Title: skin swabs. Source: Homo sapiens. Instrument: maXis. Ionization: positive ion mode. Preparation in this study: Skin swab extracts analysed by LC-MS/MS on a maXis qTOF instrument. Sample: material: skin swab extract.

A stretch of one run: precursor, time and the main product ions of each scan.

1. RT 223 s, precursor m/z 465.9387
mz,intensity
89.058,50
117.086,18
133.083,100
151.091,17
168.102,14
177.112,40
188.098,15
199.124,17
221.137,38
243.153,15

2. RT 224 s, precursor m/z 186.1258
mz,intensity
127.090,11
127.115,12
145.100,15
159.122,12
163.112,83
164.114,19
167.149,9
181.104,10
186.129,100

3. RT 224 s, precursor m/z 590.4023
mz,intensity
133.083,8
147.101,9
205.138,8
239.134,8
273.109,7
350.210,7
573.393,21
574.385,19
588.821,8
590.409,100

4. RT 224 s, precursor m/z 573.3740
mz,intensity
103.073,22
133.085,89
147.104,24
177.116,38
217.099,25
249.166,37
253.164,24
337.219,28
364.210,25
573.382,100

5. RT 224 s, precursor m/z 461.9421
mz,intensity
89.058,84
104.041,29
133.088,61
134.095,28
155.097,29
177.111,100
199.126,26
219.113,25
279.173,36
374.157,27

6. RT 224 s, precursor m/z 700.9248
mz,intensity
87.067,37
89.058,64
102.069,37
103.034,47
130.097,43
133.082,100
144.077,37
192.089,32
279.150,33
557.950,34

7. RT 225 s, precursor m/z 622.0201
mz,intensity
254.140,9
274.930,8
289.947,7
387.166,9
393.965,11
413.967,7
475.988,8
491.773,9
540.011,9
622.026,100

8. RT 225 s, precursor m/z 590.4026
mz,intensity
133.084,16
177.108,30
235.158,25
385.149,17
487.234,18
529.199,17
547.353,16
573.385,38
574.380,19
590.410,100

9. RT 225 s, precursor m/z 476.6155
mz,intensity
87.041,18
89.059,40
115.072,17
133.083,100
155.093,17
159.047,24
177.109,31
199.125,30
265.166,26
272.147,18

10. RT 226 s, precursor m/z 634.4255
mz,intensity
115.041,61
123.119,66
133.078,66
177.110,100
191.127,54
471.133,54
489.251,54
595.958,67
601.302,59
617.414,85

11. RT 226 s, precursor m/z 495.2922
mz,intensity
87.049,15
89.057,88
133.082,60
155.097,23
177.111,100
199.120,15
221.137,36
243.152,15
265.163,43
309.190,12

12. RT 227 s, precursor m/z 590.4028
mz,intensity
89.061,69
103.044,64
103.076,73
147.098,98
177.107,58
444.713,47
533.606,57
573.391,83
587.347,100
588.396,58

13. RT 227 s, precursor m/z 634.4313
mz,intensity
89.056,16
117.087,14
249.166,18
300.130,12
451.882,12
469.308,13
597.281,13
617.411,45
632.415,19
634.434,100

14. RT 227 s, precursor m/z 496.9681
mz,intensity
89.057,28
102.067,12
103.036,47
124.080,11
133.084,100
168.105,14
177.110,75
189.045,13
199.124,15
215.126,11

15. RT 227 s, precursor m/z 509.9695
mz,intensity
87.041,13
89.057,34
103.035,11
133.083,80
155.097,19
177.109,100
199.124,11
221.135,10
243.149,17
265.173,16

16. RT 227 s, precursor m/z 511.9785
mz,intensity
89.057,67
103.037,26
117.089,22
133.083,100
146.087,14
177.110,97
215.126,31
221.134,62
243.148,26
265.163,19

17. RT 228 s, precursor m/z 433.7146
mz,intensity
87.041,11
89.055,15
118.027,10
177.115,15
193.046,100
194.051,22
232.131,11
240.094,11
284.125,15
394.190,9

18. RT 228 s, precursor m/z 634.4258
mz,intensity
147.099,100
278.112,52
323.072,56
373.252,51
392.146,70
511.484,60
556.596,77
617.419,55
619.315,55
632.417,78

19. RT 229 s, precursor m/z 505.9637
mz,intensity
89.057,59
133.084,100
134.086,17
155.097,37
177.110,80
199.117,20
221.134,36
236.161,21
243.150,19
433.193,19

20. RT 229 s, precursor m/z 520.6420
mz,intensity
89.056,61
133.084,100
155.095,12
177.113,75
199.126,14
221.140,20
265.164,9
309.182,9
353.211,12
503.308,9

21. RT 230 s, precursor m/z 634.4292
mz,intensity
87.043,31
117.090,21
177.109,24
337.221,31
337.244,31
351.879,29
553.980,21
576.993,22
618.293,29
634.432,100

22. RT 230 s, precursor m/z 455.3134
mz,intensity
89.055,10
133.085,9
149.020,17
177.109,6
193.047,100
194.052,22
205.144,6
237.074,32
238.080,7
445.731,8

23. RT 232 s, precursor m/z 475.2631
mz,intensity
89.056,6
149.020,13
177.111,6
193.048,100
194.048,7
237.073,22
238.077,10
466.754,6
467.256,8
469.228,7

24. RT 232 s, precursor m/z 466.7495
mz,intensity
89.055,20
133.086,10
146.091,10
149.020,23
177.110,21
193.047,100
194.049,14
221.135,12
231.122,11
237.074,38

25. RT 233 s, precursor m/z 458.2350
mz,intensity
89.060,13
133.085,28
149.023,13
177.105,20
193.048,100
194.050,10
196.090,9
199.124,13
237.078,31
238.084,10

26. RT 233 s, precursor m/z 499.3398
mz,intensity
89.059,30
101.059,31
133.088,45
146.094,41
161.113,50
193.048,35
195.058,37
225.087,45
281.099,40
499.346,100

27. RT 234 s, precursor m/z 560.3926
mz,intensity
87.038,15
89.060,23
133.083,39
161.114,15
177.108,18
199.124,18
235.117,15
543.373,49
558.356,17
560.400,100

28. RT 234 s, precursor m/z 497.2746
mz,intensity
89.056,7
133.083,16
149.019,5
193.047,100
194.049,5
237.072,39
238.077,9
482.238,6
488.760,6
489.271,6

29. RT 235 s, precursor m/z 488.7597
mz,intensity
89.060,32
101.061,14
133.085,54
149.061,15
177.107,16
193.049,100
194.051,21
237.077,15
262.126,20
486.339,14

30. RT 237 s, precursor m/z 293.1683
mz,intensity
109.101,47
147.080,32
203.090,26
215.112,23
219.101,21
247.169,100
247.963,21
269.021,24
275.211,33
288.212,20

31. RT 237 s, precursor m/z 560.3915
mz,intensity
89.059,41
124.078,32
133.086,46
177.110,30
187.127,27
189.042,27
494.533,41
509.992,34
543.377,100
558.381,51

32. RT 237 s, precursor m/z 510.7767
mz,intensity
89.058,30
101.057,14
121.063,18
133.084,24
147.065,18
193.047,100
221.150,13
228.115,17
281.096,16
325.122,22

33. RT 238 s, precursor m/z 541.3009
mz,intensity
89.058,18
133.083,18
177.110,16
193.048,100
194.051,9
237.075,47
265.158,7
532.798,24
533.292,8
533.795,17

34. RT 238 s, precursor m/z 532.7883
mz,intensity
87.042,14
133.086,11
145.013,8
193.049,100
194.053,8
221.135,9
237.074,37
238.075,11
281.113,8
523.792,10

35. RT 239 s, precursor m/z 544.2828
mz,intensity
87.042,6
133.085,18
177.114,8
193.048,100
194.054,8
237.072,34
238.074,6
482.259,7
533.300,8
535.284,7

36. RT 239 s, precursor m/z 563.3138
mz,intensity
89.059,10
133.083,22
149.025,7
193.048,100
194.048,11
237.073,51
281.096,16
554.814,18
557.796,11
563.310,15

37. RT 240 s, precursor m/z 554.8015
mz,intensity
89.059,26
133.082,34
177.110,19
193.048,100
194.050,9
221.136,13
237.073,42
238.075,11
281.098,10
369.152,12

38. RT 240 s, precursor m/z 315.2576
mz,intensity
95.087,6
130.091,3
159.078,5
212.199,100
213.203,19
243.127,4
250.138,3
269.271,3
298.262,5
299.203,3

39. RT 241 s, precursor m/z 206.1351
mz,intensity
161.122,6
170.118,15
188.128,24
206.139,100

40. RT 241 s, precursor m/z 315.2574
mz,intensity
89.061,12
113.056,8
162.946,8
167.067,8
176.112,9
185.125,8
212.198,100
215.148,8
271.206,8
313.170,9

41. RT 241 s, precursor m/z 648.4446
mz,intensity
133.085,23
147.096,11
272.161,11
337.217,11
601.026,11
631.418,32
635.555,11
645.706,14
646.421,15
648.448,100

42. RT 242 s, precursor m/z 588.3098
mz,intensity
87.042,10
133.082,22
193.048,100
193.085,8
194.051,10
237.071,37
325.123,12
577.830,13
585.336,11
585.836,8

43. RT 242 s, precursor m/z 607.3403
mz,intensity
133.085,40
193.048,100
237.074,47
369.151,12
590.329,10
598.834,21
599.334,13
600.328,10
601.819,9
607.345,30

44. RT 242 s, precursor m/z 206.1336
mz,intensity
76.071,2
103.074,10
133.060,8
162.001,7
173.036,3
177.163,11
188.117,12
188.131,11
189.086,13
206.135,100

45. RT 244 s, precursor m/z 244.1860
mz,intensity
95.049,6
163.143,14
174.126,5
180.176,13
190.154,9
198.178,8
208.165,6
209.170,6
226.177,100
227.185,22

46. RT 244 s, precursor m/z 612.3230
mz,intensity
131.069,23
177.108,38
193.047,100
237.077,59
281.096,26
324.117,22
342.199,22
435.735,18
605.833,16
609.810,17

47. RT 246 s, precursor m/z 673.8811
mz,intensity
89.056,28
131.071,16
155.100,12
177.112,18
193.048,100
205.144,12
237.081,29
325.125,12
664.867,20
673.887,21

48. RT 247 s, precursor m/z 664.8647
mz,intensity
89.055,29
133.081,18
193.046,100
194.050,18
237.072,61
262.121,19
622.025,73
643.832,19
661.337,21
663.317,28

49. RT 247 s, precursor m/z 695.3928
mz,intensity
89.062,8
133.084,17
177.117,9
193.048,100
194.049,9
237.074,20
238.076,8
686.894,10
689.373,8
695.400,41

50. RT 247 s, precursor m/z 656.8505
mz,intensity
133.086,32
134.085,13
177.110,13
188.105,12
193.046,100
237.075,79
238.080,15
292.834,12
326.128,11
654.368,14

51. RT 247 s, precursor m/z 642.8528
mz,intensity
133.084,100
149.018,45
193.052,46
221.139,87
237.070,68
249.156,51
281.101,75
307.172,44
325.127,48
640.393,47

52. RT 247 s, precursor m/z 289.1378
mz,intensity
105.070,12
145.106,15
161.059,61
173.056,26
188.079,16
201.089,11
226.130,15
229.135,8
269.174,7
289.140,100

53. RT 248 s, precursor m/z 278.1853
mz,intensity
91.052,5
105.067,8
117.067,5
178.077,3
191.085,9
192.087,3
203.087,3
218.107,2
233.128,12
278.189,100

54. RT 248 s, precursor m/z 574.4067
mz,intensity
103.073,62
133.083,43
147.099,37
161.121,42
221.134,41
240.152,45
270.138,36
557.362,45
572.304,44
574.410,100

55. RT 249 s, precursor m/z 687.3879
mz,intensity
133.082,79
193.049,89
230.149,45
237.074,100
314.866,46
315.193,39
325.122,44
337.161,43
662.905,44
685.839,78

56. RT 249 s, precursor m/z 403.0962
mz,intensity
193.048,100
194.050,14
237.074,53
238.073,7
297.035,8
341.063,33
342.068,8
359.075,43
385.093,85
386.096,19

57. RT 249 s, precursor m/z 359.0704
mz,intensity
150.030,6
193.021,5
193.047,100
194.050,12
256.222,3
283.124,5
297.062,3
341.067,17
342.074,3
359.073,14

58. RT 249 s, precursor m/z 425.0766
mz,intensity
101.056,8
133.083,42
134.085,10
175.136,9
217.154,10
242.193,8
360.081,13
382.197,8
422.359,11
425.083,100

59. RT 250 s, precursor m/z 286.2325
mz,intensity
117.089,12
158.058,15
169.991,17
183.172,100
184.180,14
189.080,12
193.051,12
202.079,15
225.163,13
244.121,12

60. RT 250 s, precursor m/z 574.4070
mz,intensity
103.074,32
133.083,37
148.110,35
161.115,32
217.092,20
287.187,21
388.193,19
517.100,20
557.398,34
574.410,100

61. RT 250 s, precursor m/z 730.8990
mz,intensity
113.058,19
133.082,41
177.110,28
193.048,100
237.074,45
249.127,22
268.995,21
282.102,22
727.909,18
729.365,30

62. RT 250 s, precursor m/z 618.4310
mz,intensity
87.040,61
89.057,66
124.081,47
133.083,100
243.153,73
265.167,59
393.201,55
569.288,49
602.411,65
612.974,55

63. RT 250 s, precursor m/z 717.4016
mz,intensity
110.040,30
133.082,79
193.049,100
228.137,30
237.069,57
255.162,33
281.098,38
338.195,29
369.160,61
698.491,37

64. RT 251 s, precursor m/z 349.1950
mz,intensity
149.126,13
171.116,26
173.133,14
251.037,12
257.190,100
285.185,12
287.203,14
325.884,12
331.192,47
349.193,42

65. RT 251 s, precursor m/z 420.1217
mz,intensity
193.048,100
201.107,20
237.079,19
238.077,19
289.186,16
341.060,39
342.074,17
359.076,28
375.183,17
385.091,31

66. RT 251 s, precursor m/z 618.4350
mz,intensity
89.057,19
90.059,18
104.076,17
131.073,20
133.084,19
218.025,18
263.190,19
331.948,17
601.414,27
618.440,100

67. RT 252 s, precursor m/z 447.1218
mz,intensity
89.057,12
193.046,47
237.076,100
238.077,41
297.033,12
341.057,19
359.073,12
385.090,70
385.188,10
429.114,39

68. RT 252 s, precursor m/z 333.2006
mz,intensity
213.125,26
243.175,48
259.127,31
260.131,26
269.191,70
270.188,50
287.198,26
315.194,29
317.174,32
333.202,100

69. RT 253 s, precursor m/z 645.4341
mz,intensity
90.061,48
120.075,44
147.102,100
177.118,88
190.113,57
193.048,46
243.153,48
307.210,61
309.199,44
368.709,51

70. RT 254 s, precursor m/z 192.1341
mz,intensity
99.986,5
100.072,5
119.047,31
151.944,4
173.052,4
192.136,100

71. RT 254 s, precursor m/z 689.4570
mz,intensity
103.034,84
133.081,70
167.008,54
191.121,57
221.142,48
293.189,49
307.213,52
423.269,47
433.664,56
689.465,100

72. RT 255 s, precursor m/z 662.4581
mz,intensity
161.116,35
219.097,19
277.097,19
307.116,17
359.221,18
423.088,18
645.442,18
660.324,21
660.385,28
662.460,100

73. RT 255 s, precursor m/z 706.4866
mz,intensity
89.057,15
133.083,22
147.101,18
221.128,9
317.701,10
359.223,11
360.224,20
378.676,9
689.459,13
706.494,100

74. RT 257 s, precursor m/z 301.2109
mz,intensity
173.125,8
213.123,9
213.160,10
227.142,10
255.155,10
255.208,17
261.145,9
282.166,9
299.163,11
301.214,100

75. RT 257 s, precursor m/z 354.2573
mz,intensity
109.098,60
203.180,62
283.168,33
283.205,40
301.218,100
302.219,36
319.221,66
336.234,31
337.190,30
337.227,42

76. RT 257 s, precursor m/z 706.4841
mz,intensity
110.070,18
148.101,14
161.113,15
178.119,15
186.123,13
357.201,13
361.197,12
698.071,19
698.900,16
706.489,100

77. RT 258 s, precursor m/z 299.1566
mz,intensity
106.076,16
125.060,21
149.133,23
168.090,14
175.157,15
221.224,13
253.138,16
253.187,18
277.159,15
299.158,100

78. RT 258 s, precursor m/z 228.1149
mz,intensity
115.045,55
187.116,100

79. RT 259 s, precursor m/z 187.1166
mz,intensity
114.970,8
117.077,6
135.963,5
164.011,5
187.118,100

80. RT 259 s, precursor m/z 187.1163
mz,intensity
97.994,14
143.088,10
145.101,12
147.099,16
160.114,5
163.110,14
163.968,10
187.119,100

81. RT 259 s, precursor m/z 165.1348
mz,intensity
82.064,11
95.081,10
96.079,51
111.115,64
112.117,16
138.128,100
138.162,10
139.130,37
150.113,11
165.135,64

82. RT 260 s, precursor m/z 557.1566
mz,intensity
89.058,87
117.092,35
133.083,65
177.111,93
199.126,30
221.136,27
243.153,21
327.193,21
415.258,27
557.164,100

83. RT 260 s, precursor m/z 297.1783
mz,intensity
121.098,64
182.944,43
221.130,44
236.154,53
251.173,100
264.167,59
275.193,38
278.081,46
279.176,72
281.041,45

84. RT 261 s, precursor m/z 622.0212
mz,intensity
101.990,8
103.074,9
133.088,8
188.100,8
237.073,13
248.913,8
281.104,10
325.125,8
429.118,15
622.027,100

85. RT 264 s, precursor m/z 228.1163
mz,intensity
111.045,21
171.137,15
187.122,3
192.144,16
193.155,14
228.120,100

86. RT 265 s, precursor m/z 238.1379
mz,intensity
162.092,29
178.119,100
198.101,29

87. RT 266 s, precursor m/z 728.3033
mz,intensity
133.083,26
177.112,13
341.060,16
385.091,100
386.094,24
429.117,37
711.287,30
725.457,50
726.473,17
728.306,51

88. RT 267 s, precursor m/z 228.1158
mz,intensity
95.084,11
95.099,20
106.070,20
175.154,25
194.156,18
211.165,37
212.020,16
228.118,100

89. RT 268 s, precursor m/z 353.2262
mz,intensity
123.114,12
203.101,21
243.208,36
271.207,26
289.216,86
290.218,35
317.209,20
335.222,100
336.226,34
353.231,16

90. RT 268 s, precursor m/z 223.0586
mz,intensity
190.999,32
206.089,60
207.031,91
208.029,100
209.012,27
209.030,27

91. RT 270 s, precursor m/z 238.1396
mz,intensity
178.129,8
195.120,13
204.057,18
213.925,10
226.031,11
238.138,100

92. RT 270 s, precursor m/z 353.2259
mz,intensity
187.146,7
243.209,33
261.219,25
271.204,12
289.214,79
290.217,14
307.224,36
308.229,7
335.221,100
336.224,24

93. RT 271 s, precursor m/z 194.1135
mz,intensity
125.095,98
177.053,100

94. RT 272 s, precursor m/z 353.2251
mz,intensity
243.210,17
261.220,30
271.202,11
287.201,16
289.214,100
290.215,16
307.222,18
335.222,67
336.224,21
353.229,18

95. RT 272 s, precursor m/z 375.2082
mz,intensity
102.057,33
103.085,33
121.101,46
189.100,27
195.050,35
201.090,30
299.080,36
325.143,27
333.166,26
373.194,100

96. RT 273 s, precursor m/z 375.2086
mz,intensity
140.056,60
147.098,83
177.122,60
205.145,82
211.144,92
227.136,71
239.158,63
268.221,100
281.163,59
373.197,95

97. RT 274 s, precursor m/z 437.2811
mz,intensity
101.057,95
101.072,27
167.103,26
177.130,27
195.136,44
307.220,28
355.255,42
373.271,87
374.286,26
419.277,100

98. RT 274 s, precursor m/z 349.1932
mz,intensity
146.107,51
161.109,50
179.111,50
285.181,66
285.202,43
287.154,43
287.197,76
305.215,57
331.193,71
349.188,100

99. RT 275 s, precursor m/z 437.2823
mz,intensity
101.054,70
117.062,38
149.129,44
185.128,37
224.170,36
373.272,100
374.277,44
418.240,51
419.276,79
420.282,81

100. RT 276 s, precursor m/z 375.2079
mz,intensity
191.100,8
285.084,15
313.189,12
373.194,100

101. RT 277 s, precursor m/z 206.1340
mz,intensity
76.074,10
171.120,10
188.120,15
206.136,100

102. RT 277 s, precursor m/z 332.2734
mz,intensity
145.107,50
159.076,52
173.130,78
197.119,42
269.195,81
285.179,45
287.201,60
313.178,40
314.191,44
332.277,100

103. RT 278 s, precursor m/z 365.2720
mz,intensity
126.052,9
131.081,2
171.099,2
240.231,13
262.212,7
307.270,23
308.271,2
321.207,2
349.199,2
365.275,100

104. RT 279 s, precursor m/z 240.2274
mz,intensity
161.129,51
183.173,100
223.169,77

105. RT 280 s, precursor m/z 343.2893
mz,intensity
240.229,100
241.231,16

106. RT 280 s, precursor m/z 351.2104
mz,intensity
159.075,16
167.104,74
187.109,16
243.206,22
271.206,39
287.201,42
289.210,48
305.202,31
333.205,100
351.207,21

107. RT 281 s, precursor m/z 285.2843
mz,intensity
80.947,5
86.096,4
178.128,4
184.827,4
223.168,3
240.230,89
241.232,9
265.247,5
283.192,4
285.288,100

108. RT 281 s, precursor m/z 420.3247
mz,intensity
169.061,9
206.049,10
206.139,17
219.171,10
252.139,21
254.201,9
270.235,16
353.140,11
360.223,15
420.330,100

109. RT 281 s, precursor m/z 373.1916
mz,intensity
98.981,11
133.101,8
202.168,10
209.123,11
289.078,10
290.215,18
312.258,11
353.189,11
371.177,28
373.196,100

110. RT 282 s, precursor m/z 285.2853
mz,intensity
151.143,8
165.127,5
183.169,12
204.990,6
228.073,5
235.068,5
240.230,73
241.234,9
267.162,6
285.287,100

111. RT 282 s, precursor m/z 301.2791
mz,intensity
109.095,3
149.130,4
181.104,5
183.164,3
185.129,4
194.122,5
240.230,100
241.236,17
246.160,4
255.219,4

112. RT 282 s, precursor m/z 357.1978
mz,intensity
103.072,12
201.124,6
215.066,9
229.038,10
231.140,7
240.232,6
261.080,9
261.143,10
313.067,7
357.201,100

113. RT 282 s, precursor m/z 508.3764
mz,intensity
114.055,3
162.116,3
193.040,4
238.217,3
263.140,3
270.233,3
294.192,15
363.663,3
401.187,3
508.382,100

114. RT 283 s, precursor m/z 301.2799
mz,intensity
133.100,10
159.115,8
177.075,11
227.102,8
231.164,9
240.229,100
241.234,62
245.127,8
255.176,8
283.162,15

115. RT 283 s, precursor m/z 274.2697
mz,intensity
105.055,22
106.076,7
145.061,9
179.101,8
234.045,7
239.147,6
245.187,7
256.262,11
258.168,6
274.270,100

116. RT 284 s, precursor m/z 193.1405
mz,intensity
82.064,100
83.072,55
84.078,52
96.082,15
119.044,11
138.134,12
139.130,15
174.953,12

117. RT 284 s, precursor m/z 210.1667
mz,intensity
100.099,100
102.046,8
105.034,15
111.132,21
138.125,37
156.150,5
165.133,18
171.789,7
174.090,21

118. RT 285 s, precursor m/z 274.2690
mz,intensity
97.097,4
105.055,3
141.900,3
174.145,2
212.237,44
213.125,2
213.243,5
255.152,1
255.244,3
274.272,100
